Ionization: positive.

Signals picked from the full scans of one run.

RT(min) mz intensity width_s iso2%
8.50 391.280 1.7e1 18 -
8.50 281.049 1.4e1 8 -
8.50 111.964 9.2e0 16 -
8.52 178.990 2.6e1 15 -
8.54 293.879 1.4e1 9 -
8.54 295.888 1.4e1 10 -
8.54 263.889 9.1e0 8 -
8.54 109.512 9.1e0 11 -
8.55 258.884 1.8e1 16 -
8.55 158.004 1.8e1 12 -
8.55 183.926 1.5e1 18 -
8.55 171.978 8.1e0 5 -
8.57 182.960 2.9e1 10 -
8.57 155.004 2.1e1 33 -
8.57 128.031 1.1e1 13 -
8.57 179.067 6.1e0 7 -
8.59 189.925 1.3e1 6 -
8.60 106.906 7.8e0 5 -
8.62 174.961 1.1e1 19 -
8.62 101.939 9.0e0 8 -
8.64 130.963 2.5e1 14 -
8.64 124.963 1.4e1 8 -
8.64 171.149 8.1e0 9 -
8.64 390.975 5.1e0 8 -
8.67 267.889 1.5e1 13 -
8.69 186.076 2.5e1 9 -
8.69 109.968 1.9e1 18 -
8.69 252.859 1.1e1 7 -
8.69 153.125 1.1e1 11 -
8.69 250.859 9.1e0 11 -
8.71 182.963 3.0e1 6 -
8.71 184.927 1.8e1 7 -
8.72 159.964 1.8e1 13 -
8.72 126.973 1.3e1 10 -
8.72 131.972 8.1e0 9 -
8.74 100.956 3.1e1 27 -
8.74 186.925 1.5e1 8 -
8.74 287.851 6.1e0 8 -
8.76 110.975 1.6e1 28 -
8.76 306.893 1.1e1 7 -
